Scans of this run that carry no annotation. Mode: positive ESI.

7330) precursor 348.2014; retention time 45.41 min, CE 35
125.9632 = 20
145.1629 = 15
185.8206 = 9
204.1588 = 10
228.2345 = 9
270.1793 = 25
285.1420 = 13
290.9833 = 14
302.0153 = 22
303.2788 = 14
330.2499 = 100
331.1681 = 23
333.3325 = 16
338.9178 = 72

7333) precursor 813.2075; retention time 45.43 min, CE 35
271.0371 = 39
403.2261 = 2
433.0854 = 5
475.1083 = 3
519.0992 = 100
565.0880 = 2
651.1175 = 68

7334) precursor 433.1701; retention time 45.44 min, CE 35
139.1430 = 23
167.0588 = 13
172.9885 = 9
178.8230 = 10
225.0122 = 15
230.9666 = 8
249.2307 = 7
271.0183 = 62
276.8321 = 11
289.1364 = 10
373.2611 = 10
397.0850 = 100
415.0460 = 31
415.6719 = 9

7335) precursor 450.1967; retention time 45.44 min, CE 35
167.0662 = 100
168.8970 = 9
185.1234 = 16
288.1849 = 9
327.3901 = 9
373.1751 = 35
379.0659 = 5
392.0377 = 6
396.9601 = 22
406.3474 = 9
413.9186 = 8
415.0847 = 70
432.4716 = 98
433.1602 = 72

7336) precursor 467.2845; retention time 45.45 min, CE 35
201.2122 = 3
203.1369 = 4
219.1775 = 2
251.1871 = 4
269.2010 = 7
276.2684 = 5
287.1027 = 38
305.0822 = 100
345.2444 = 84
381.1069 = 7
421.3175 = 3
423.1831 = 6
431.2186 = 5
449.2346 = 24

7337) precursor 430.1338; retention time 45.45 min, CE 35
230.2932 = 23
249.1408 = 32
253.1497 = 47
295.9437 = 53
369.4120 = 22
373.1294 = 35
377.0149 = 27
385.2157 = 24
395.2070 = 32
397.2853 = 24
398.1961 = 22
411.2832 = 86
412.0828 = 100
412.7784 = 22

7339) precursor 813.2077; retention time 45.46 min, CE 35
271.0840 = 42
403.2435 = 2
433.0539 = 6
519.1276 = 100
565.1333 = 3
651.0638 = 73

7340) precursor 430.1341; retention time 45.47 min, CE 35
146.9240 = 14
174.9729 = 5
231.0171 = 23
249.0448 = 30
263.1211 = 8
293.2053 = 20
307.1358 = 6
337.0284 = 13
376.8389 = 16
394.3075 = 24
394.9689 = 100
411.3810 = 14
412.3047 = 25
412.9539 = 67

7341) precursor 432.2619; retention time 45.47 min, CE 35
209.0789 = 3
224.9910 = 9
345.3318 = 3
396.9867 = 100
414.3240 = 3
415.3238 = 2
423.0725 = 2

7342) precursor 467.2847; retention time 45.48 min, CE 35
269.1530 = 11
287.1012 = 47
302.1326 = 6
305.1491 = 100
307.2442 = 6
322.8792 = 4
345.2376 = 72
364.9655 = 4
381.1144 = 27
421.1123 = 4
440.5096 = 4
448.7248 = 5
449.3724 = 35
450.2697 = 7

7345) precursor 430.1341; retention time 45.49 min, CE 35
144.9608 = 5
146.9760 = 8
189.0716 = 4
230.9454 = 55
247.9279 = 6
248.8377 = 80
263.0564 = 3
293.2331 = 13
307.0236 = 3
376.7667 = 57
394.2903 = 25
395.0711 = 100
411.4625 = 18
413.4565 = 11

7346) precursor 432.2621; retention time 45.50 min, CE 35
179.1441 = 2
355.0066 = 2
397.0494 = 100

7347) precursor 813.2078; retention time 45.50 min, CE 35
271.0891 = 43
403.2753 = 3
433.1414 = 6
519.1414 = 100
565.0721 = 3
651.1207 = 72
681.1664 = 3

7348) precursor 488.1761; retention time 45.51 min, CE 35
162.9791 = 10
235.1557 = 4
279.1689 = 6
288.9735 = 21
307.0171 = 51
325.2848 = 5
335.1291 = 5
401.2550 = 4
402.1422 = 13
444.1724 = 5
452.9233 = 4
456.3748 = 4
469.6999 = 19
470.6813 = 100

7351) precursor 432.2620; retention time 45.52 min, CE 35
355.0413 = 3
397.0289 = 100

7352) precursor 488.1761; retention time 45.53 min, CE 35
162.8967 = 12
234.9713 = 7
279.0826 = 10
288.3290 = 5
289.0830 = 26
306.2159 = 8
307.0085 = 48
323.1198 = 5
385.2113 = 5
402.1540 = 11
441.8293 = 6
452.9253 = 5
469.4206 = 11
470.5636 = 100

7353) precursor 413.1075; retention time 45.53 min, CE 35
156.0335 = 23
162.8632 = 30
181.0479 = 33
202.0189 = 36
237.0494 = 59
262.9258 = 20
267.0612 = 52
323.2268 = 51
366.3057 = 46
367.1262 = 41
384.3814 = 81
394.2292 = 79
395.2653 = 100
398.2892 = 43

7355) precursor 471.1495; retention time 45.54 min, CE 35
136.8922 = 11
205.1676 = 33
223.1530 = 100
307.1142 = 10
327.2830 = 7
358.2531 = 7
411.2942 = 8
427.1731 = 67
429.1484 = 12
439.2061 = 10
452.2863 = 15
453.2426 = 56
453.9143 = 8
456.3669 = 8

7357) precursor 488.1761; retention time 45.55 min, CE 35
144.9644 = 3
146.9943 = 3
163.0415 = 11
235.2189 = 4
270.8640 = 5
279.1245 = 5
288.9373 = 35
306.3480 = 13
307.0726 = 55
367.1098 = 5
440.8669 = 8
442.0264 = 4
469.3917 = 15
470.5419 = 100

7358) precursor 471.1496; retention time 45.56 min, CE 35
145.1428 = 7
163.1319 = 12
179.0899 = 12
205.0543 = 55
223.1802 = 100
265.1329 = 9
304.9348 = 8
308.7459 = 12
380.1386 = 8
385.0783 = 14
427.2615 = 62
435.2611 = 23
453.2920 = 36
456.1121 = 9

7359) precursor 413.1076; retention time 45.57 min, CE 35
253.0239 = 11
270.1541 = 19
285.2684 = 25
328.8917 = 14
332.3016 = 8
347.3692 = 31
351.3526 = 16
366.7497 = 7
377.0469 = 6
384.1069 = 14
385.3570 = 69
394.9051 = 100
398.2193 = 29
399.2755 = 12

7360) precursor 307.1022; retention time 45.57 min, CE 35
108.9730 = 5
126.9050 = 48
144.9175 = 12
162.8557 = 7
186.9969 = 30
191.1493 = 2
205.0562 = 100
244.9669 = 2
270.8713 = 21
288.9987 = 60
289.8018 = 2

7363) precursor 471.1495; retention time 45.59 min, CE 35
154.8677 = 20
187.1539 = 9
205.1939 = 26
223.1306 = 100
253.0596 = 11
291.1872 = 8
308.8008 = 12
370.1656 = 9
385.1909 = 15
403.1778 = 10
413.3475 = 14
427.2127 = 67
453.3120 = 31
462.1937 = 11

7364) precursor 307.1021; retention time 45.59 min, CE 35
108.9021 = 4
126.9852 = 47
144.9185 = 5
162.8916 = 8
187.0320 = 25
201.2519 = 3
205.1223 = 100
235.0980 = 3
247.2443 = 2
251.1964 = 2
252.7571 = 3
261.0707 = 3
270.9002 = 23
289.0116 = 59

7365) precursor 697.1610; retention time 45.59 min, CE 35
302.1593 = 5
317.1288 = 100
479.1719 = 4
520.9974 = 3
565.1210 = 41
610.6092 = 2
611.2258 = 6

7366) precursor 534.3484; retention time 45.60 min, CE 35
177.0522 = 2
221.1233 = 2
265.2140 = 2
309.1855 = 3
353.2042 = 3
429.2428 = 3
473.2762 = 3
517.2182 = 100

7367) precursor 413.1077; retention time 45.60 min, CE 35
196.8802 = 32
218.9973 = 29
230.9013 = 68
245.0921 = 77
271.2975 = 34
297.2324 = 30
309.0833 = 28
340.0935 = 59
363.0821 = 65
369.4445 = 34
375.9572 = 38
395.1326 = 62
397.2407 = 32
398.1957 = 100

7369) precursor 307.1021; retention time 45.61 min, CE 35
109.0379 = 8
126.8792 = 40
144.8503 = 14
162.8668 = 9
187.0075 = 26
204.9973 = 100
235.0590 = 2
271.0714 = 27
289.0507 = 69

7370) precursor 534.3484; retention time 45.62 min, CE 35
177.0396 = 2
220.9838 = 2
265.0275 = 2
309.2086 = 3
429.2633 = 3
473.1711 = 3
517.1922 = 100

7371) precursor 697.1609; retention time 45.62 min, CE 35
302.0812 = 5
317.0807 = 100
479.0861 = 5
521.1646 = 4
565.0797 = 42
611.0614 = 9

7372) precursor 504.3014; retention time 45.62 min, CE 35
146.9966 = 6
190.9388 = 8
235.1510 = 11
278.9919 = 11
323.1588 = 11
367.1368 = 7
385.2011 = 3
411.1775 = 2
440.9406 = 16
487.1985 = 100

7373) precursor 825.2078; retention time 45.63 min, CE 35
271.1397 = 56
327.3349 = 21
519.1745 = 33
558.3457 = 20
577.3655 = 16
648.9918 = 32
663.5468 = 26
693.2496 = 45
779.4128 = 20
781.0674 = 59
789.2720 = 15
792.2769 = 46
793.2954 = 57
807.3660 = 100

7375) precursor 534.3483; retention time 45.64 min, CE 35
177.0622 = 3
221.0557 = 2
265.0843 = 2
309.1684 = 3
353.1455 = 2
429.2668 = 3
473.2626 = 3
517.1144 = 100

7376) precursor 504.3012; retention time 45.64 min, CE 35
146.9850 = 6
190.9307 = 9
235.0092 = 16
279.0606 = 10
295.1305 = 3
323.0112 = 10
367.0479 = 6
385.2709 = 5
440.9722 = 15
487.1368 = 100

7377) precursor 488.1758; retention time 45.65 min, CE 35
238.8250 = 12
276.7820 = 13
306.8094 = 16
308.9924 = 21
319.2192 = 13
326.9793 = 8
396.9648 = 9
433.3162 = 10
441.0560 = 8
443.3824 = 10
461.3347 = 28
471.2906 = 100
472.3029 = 13
480.5551 = 14

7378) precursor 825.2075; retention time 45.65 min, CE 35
271.2586 = 100
342.1118 = 23
396.0751 = 15
483.1642 = 18
576.9077 = 14
632.5535 = 27
649.0699 = 46
656.7709 = 21
661.3685 = 15
745.5204 = 16
789.2479 = 16
792.4460 = 17
793.4823 = 38
807.2514 = 90

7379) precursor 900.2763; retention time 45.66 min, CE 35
270.9508 = 44
402.2322 = 37
486.9816 = 31
488.0549 = 35
519.5436 = 40
562.1301 = 23
652.0743 = 68
715.1491 = 33
716.1290 = 21
748.7889 = 20
750.2861 = 88
767.8920 = 77
828.3434 = 19
882.2173 = 100

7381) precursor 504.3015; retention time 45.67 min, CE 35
147.0943 = 5
191.0841 = 7
235.0125 = 14
278.9490 = 10
323.0385 = 13
366.9428 = 7
385.2519 = 3
440.9979 = 15
487.1204 = 100

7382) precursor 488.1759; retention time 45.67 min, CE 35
179.2211 = 13
213.9949 = 10
235.9352 = 14
307.1830 = 31
308.2066 = 42
326.7953 = 21
336.3748 = 12
413.3957 = 11
429.1637 = 12
452.3356 = 18
461.4012 = 12
470.4169 = 25
471.2561 = 100
472.5089 = 17

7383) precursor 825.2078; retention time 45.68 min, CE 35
271.2815 = 100
317.2043 = 19
580.7186 = 20
600.7141 = 18
625.3369 = 20
632.6799 = 18
649.1250 = 35
677.2302 = 19
745.6745 = 23
770.3055 = 21
775.5881 = 25
793.2648 = 72
803.2161 = 23
807.2823 = 51

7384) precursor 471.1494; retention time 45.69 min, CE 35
205.1380 = 29
290.1309 = 55
293.9544 = 33
296.2172 = 49
307.9693 = 36
371.3483 = 27
385.2684 = 36
385.9656 = 100
402.2721 = 29
416.1591 = 89
435.1004 = 27
436.4397 = 20
440.2340 = 60
454.0768 = 35

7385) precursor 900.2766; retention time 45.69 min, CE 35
271.1268 = 17
330.9673 = 42
487.1822 = 29
488.0981 = 34
570.2871 = 19
700.0397 = 19
716.2175 = 33
732.3785 = 18
738.6014 = 31
750.2471 = 100
767.8887 = 84
796.2591 = 16
846.5740 = 27
882.1635 = 56

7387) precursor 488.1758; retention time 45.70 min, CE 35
146.1408 = 14
148.0915 = 24
162.9476 = 13
168.8585 = 9
203.0697 = 14
289.1854 = 13
290.0826 = 28
304.1287 = 10
307.1757 = 71
307.9600 = 29
334.9911 = 25
365.2252 = 15
471.0083 = 100
471.7867 = 91

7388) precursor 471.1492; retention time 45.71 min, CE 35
162.9108 = 22
164.0642 = 16
205.1455 = 27
206.2081 = 21
225.0943 = 21
307.3650 = 57
308.2683 = 31
338.9256 = 19
411.7695 = 13
416.2205 = 18
444.4325 = 47
453.3032 = 21
454.3088 = 100

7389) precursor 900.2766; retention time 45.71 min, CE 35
272.2339 = 22
330.1489 = 100
331.3149 = 22
488.1270 = 43
648.4801 = 34
664.1019 = 30
706.6149 = 42
715.4323 = 26
716.1873 = 23
723.0244 = 39
767.7341 = 96
768.5860 = 58
846.2776 = 33
882.3675 = 53

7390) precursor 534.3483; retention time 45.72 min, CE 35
287.1255 = 19
310.1266 = 2
430.3466 = 2
449.1083 = 5
474.2656 = 3
517.4111 = 33
518.2346 = 100

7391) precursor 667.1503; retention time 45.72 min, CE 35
287.1171 = 100
419.2451 = 2
449.1313 = 5
465.2717 = 3
491.1689 = 3
535.1179 = 62
581.0522 = 5
622.2597 = 6
648.2573 = 10
649.1972 = 2

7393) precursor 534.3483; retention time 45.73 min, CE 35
176.9557 = 3
220.9144 = 3
264.9828 = 4
278.9160 = 2
287.0834 = 19
309.0938 = 4
310.1891 = 3
429.2557 = 3
449.1237 = 4
517.1871 = 87
518.2111 = 100

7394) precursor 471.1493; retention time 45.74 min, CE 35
167.0984 = 13
186.9800 = 18
290.9342 = 19
297.3562 = 30
314.9224 = 38
324.1781 = 31
410.2014 = 17
412.3435 = 14
428.3415 = 14
440.3756 = 21
444.2825 = 50
445.3878 = 37
453.2880 = 19
454.1446 = 100

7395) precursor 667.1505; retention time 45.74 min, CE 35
287.1090 = 100
419.1013 = 3
449.1746 = 5
465.3304 = 4
491.1121 = 4
535.1016 = 59
581.0461 = 4
586.2043 = 2
622.3012 = 8
648.2684 = 14
649.2749 = 3

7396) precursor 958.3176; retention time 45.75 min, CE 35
525.2366 = 15
526.2172 = 23
579.3383 = 44
778.0760 = 100
790.9132 = 42

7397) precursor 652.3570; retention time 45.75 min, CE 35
190.9906 = 7
234.9778 = 12
248.9554 = 9
271.1083 = 14
272.1853 = 8
278.9884 = 9
293.0530 = 7
337.0795 = 7
520.1854 = 8
556.9611 = 6
571.0724 = 7
598.4319 = 20
599.0832 = 100
634.3276 = 7

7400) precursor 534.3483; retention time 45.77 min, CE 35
177.0680 = 2
287.0936 = 6
430.2362 = 3
474.2909 = 2
517.4234 = 39
518.2241 = 100

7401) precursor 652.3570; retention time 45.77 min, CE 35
191.0765 = 7
235.0371 = 10
248.9285 = 6
271.0700 = 5
278.9586 = 8
293.0731 = 6
323.0796 = 4
337.0407 = 6
381.0783 = 5
556.9249 = 6
570.9565 = 7
598.1929 = 8
599.0803 = 100
634.4183 = 6

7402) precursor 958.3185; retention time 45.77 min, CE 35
766.4897 = 99
792.8329 = 57
796.4049 = 98
926.1341 = 46
940.3032 = 100

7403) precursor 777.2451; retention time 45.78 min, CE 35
337.8947 = 18
437.2812 = 20
447.7071 = 17
448.4678 = 20
579.5063 = 17
594.5333 = 32
601.3840 = 36
615.2167 = 100
629.5594 = 23
658.6529 = 20
733.6121 = 18
758.9285 = 92
759.5948 = 46
760.4639 = 37

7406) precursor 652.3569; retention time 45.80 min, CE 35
191.0518 = 6
235.0461 = 9
249.0540 = 6
279.0925 = 7
293.1030 = 6
322.9729 = 6
335.0297 = 3
336.9667 = 5
380.9925 = 4
510.9795 = 4
557.1119 = 4
571.0522 = 5
598.8999 = 100
634.3790 = 6

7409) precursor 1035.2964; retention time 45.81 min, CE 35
863.6700 = 100

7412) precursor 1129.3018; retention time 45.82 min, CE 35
733.7908 = 100

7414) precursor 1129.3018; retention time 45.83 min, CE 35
380.3933 = 100
847.8967 = 42
946.3372 = 21
1051.2224 = 20
1085.5618 = 31
1112.3218 = 48

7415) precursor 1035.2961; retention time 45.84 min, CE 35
512.6415 = 100
682.3021 = 63

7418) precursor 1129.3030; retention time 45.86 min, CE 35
722.2781 = 30
968.4149 = 35
1039.7305 = 21
1086.7208 = 100

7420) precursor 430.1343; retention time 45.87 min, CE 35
175.1506 = 30
177.1066 = 28
215.9552 = 34
231.0653 = 57
238.0709 = 23
275.1829 = 47
306.2637 = 80
316.0610 = 32
345.7211 = 36
370.4555 = 25
394.4698 = 26
401.7946 = 43
410.4688 = 51
412.4927 = 100

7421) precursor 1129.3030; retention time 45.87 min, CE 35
792.2345 = 100

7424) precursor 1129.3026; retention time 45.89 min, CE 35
805.3292 = 37
821.0024 = 20
954.4449 = 52
966.4663 = 36
1069.4717 = 100

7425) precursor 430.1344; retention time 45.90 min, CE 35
143.0432 = 24
147.0472 = 28
158.9698 = 31
163.0615 = 14
182.9314 = 22
189.1036 = 22
216.1447 = 100
239.1866 = 32
247.8065 = 24
288.3575 = 49
354.0656 = 38
359.7030 = 42
376.8841 = 38
415.4877 = 49

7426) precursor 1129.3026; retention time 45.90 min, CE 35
817.5450 = 100
981.7859 = 27
1036.6958 = 37
1087.1583 = 36

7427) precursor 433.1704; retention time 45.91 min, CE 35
271.1218 = 100
415.1877 = 3

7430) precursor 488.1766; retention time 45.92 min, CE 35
147.0313 = 7
214.1192 = 6
234.9688 = 10
279.0207 = 11
288.7984 = 53
306.2142 = 6
306.9096 = 100
322.9678 = 9
324.3067 = 4
367.2357 = 8
402.1991 = 4
441.0128 = 12
452.8069 = 4
469.7478 = 35

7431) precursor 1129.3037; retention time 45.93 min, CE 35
555.6852 = 37
599.0490 = 83
621.2238 = 46
631.1840 = 97
786.1365 = 40
1049.9091 = 100

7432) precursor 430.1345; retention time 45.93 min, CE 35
216.1545 = 24
283.1894 = 19
284.8729 = 21
308.0466 = 21
309.8645 = 20
315.0650 = 20
385.0655 = 20
395.1815 = 13
400.6559 = 23
411.2092 = 29
412.3110 = 100

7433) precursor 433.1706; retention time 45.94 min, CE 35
139.0322 = 7
173.0813 = 2
184.9456 = 3
271.0764 = 100
396.9793 = 5
398.0790 = 5
415.0664 = 3

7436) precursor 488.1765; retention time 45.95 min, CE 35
162.9413 = 15
214.0321 = 7
275.2716 = 5
278.9608 = 5
288.9499 = 44
306.8427 = 100
326.1494 = 8
334.0150 = 6
335.2927 = 5
344.0474 = 6
444.1754 = 7
452.5302 = 5
469.9459 = 35
471.2988 = 11

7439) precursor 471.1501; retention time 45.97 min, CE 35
173.0674 = 14
205.1513 = 27
223.0957 = 100
260.0598 = 9
269.0038 = 9
291.1365 = 8
295.0109 = 9
309.1223 = 26
327.3060 = 31
355.2258 = 12
358.4099 = 10
389.1090 = 8
427.2646 = 99
452.9007 = 42

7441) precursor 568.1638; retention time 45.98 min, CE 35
271.0170 = 66
272.0807 = 100
273.0875 = 69
274.1423 = 50
404.1902 = 4
405.2623 = 5
406.2722 = 6
432.9722 = 8
434.1189 = 27
435.2365 = 39
436.1026 = 79

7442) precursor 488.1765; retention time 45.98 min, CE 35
163.0326 = 13
203.9823 = 5
270.2830 = 5
288.8822 = 55
306.8933 = 100
319.7843 = 5
341.3923 = 9
368.1221 = 8
432.5042 = 5
435.0399 = 5
468.2423 = 7
470.0143 = 87
470.7259 = 95
473.3113 = 8

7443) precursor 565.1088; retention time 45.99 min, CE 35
271.0798 = 100
403.2039 = 3
433.0264 = 41

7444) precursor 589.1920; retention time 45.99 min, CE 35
311.1127 = 42
323.2336 = 61
325.2220 = 5
335.1151 = 17
341.1300 = 6
347.2233 = 8
377.2421 = 10
401.0931 = 7
419.0775 = 7
505.2568 = 11
523.1838 = 29
541.2204 = 28
559.1400 = 100
571.3498 = 9

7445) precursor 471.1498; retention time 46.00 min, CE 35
165.1941 = 29
191.0576 = 21
201.0570 = 13
203.1061 = 12
205.1221 = 55
223.2166 = 83
231.0490 = 16
309.3764 = 22
318.3831 = 20
327.1771 = 22
355.2430 = 49
427.1437 = 42
435.4128 = 40
453.2994 = 100

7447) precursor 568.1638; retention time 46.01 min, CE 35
271.0644 = 74
272.0775 = 100
273.1084 = 83
274.1230 = 60
393.3110 = 2
403.1876 = 2
404.2818 = 5
405.1821 = 7
406.0907 = 9
433.1017 = 7
434.0498 = 32
435.2079 = 53
436.1934 = 70
550.4149 = 3

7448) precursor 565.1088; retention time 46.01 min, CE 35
271.0818 = 100
403.2045 = 3
433.0957 = 43

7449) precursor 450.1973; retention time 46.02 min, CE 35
167.0544 = 2
327.3378 = 2
335.3333 = 5
351.3022 = 3
369.3799 = 2
385.2665 = 3
390.1719 = 5
406.3183 = 3
414.4897 = 6
415.1563 = 11
422.4675 = 2
432.3735 = 27
433.0633 = 100

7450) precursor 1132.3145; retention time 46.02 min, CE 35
538.5842 = 21
632.3900 = 17
901.2714 = 19
932.5394 = 100
1114.7852 = 33
1115.9858 = 67

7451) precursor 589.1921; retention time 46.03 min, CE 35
291.1981 = 7
311.1042 = 39
323.1929 = 89
325.1438 = 10
335.1597 = 19
347.1797 = 16
365.1107 = 6
377.3054 = 7
417.1605 = 5
504.9289 = 8
523.1241 = 26
541.1492 = 36
559.1103 = 100
571.2366 = 10

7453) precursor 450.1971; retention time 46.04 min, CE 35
210.0072 = 3
213.0938 = 2
231.2012 = 3
288.7703 = 3
323.2150 = 3
361.8631 = 3
379.3350 = 2
414.6695 = 9
415.3182 = 10
432.8946 = 100
440.9824 = 8

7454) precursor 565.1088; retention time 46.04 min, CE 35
271.0844 = 100
403.1907 = 3
433.1000 = 41

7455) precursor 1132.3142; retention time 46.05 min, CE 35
956.5416 = 100

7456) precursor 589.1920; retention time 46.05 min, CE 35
229.0017 = 8
291.0772 = 8
311.2613 = 63
323.2364 = 72
335.1772 = 17
353.1933 = 6
377.3658 = 10
401.2989 = 11
505.3126 = 13
523.1230 = 23
541.3162 = 34
557.3531 = 9
559.1712 = 100
571.1929 = 7

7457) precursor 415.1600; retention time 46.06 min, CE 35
137.0035 = 7
166.9399 = 20
189.0464 = 10
202.9883 = 7
229.0085 = 8
253.2340 = 7
289.2642 = 12
349.2526 = 13
350.8815 = 9
371.3896 = 15
379.3043 = 24
385.2440 = 14
387.0737 = 7
397.2820 = 100

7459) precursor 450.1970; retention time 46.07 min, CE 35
211.9814 = 2
241.3029 = 4
248.9671 = 6
282.2438 = 2
288.2356 = 2
289.0958 = 3
394.2632 = 2
414.3094 = 5
415.0406 = 22
422.2165 = 3
432.2779 = 28
432.9719 = 100
441.8569 = 4

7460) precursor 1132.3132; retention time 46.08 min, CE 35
594.0442 = 28
666.4027 = 46
863.2162 = 47
1066.2788 = 100
1102.9089 = 54

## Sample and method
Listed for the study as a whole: Petroselinum crispum, blank sample
Mass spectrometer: LTQ-FT (Thermo Fisher Scientific)
Sample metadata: cultivar: Paramount; treatment: greenhouse grown, 34S labeled; tissue: shoot; organism: Petroselinum crispum
Study: LC-MS analysis of parsley
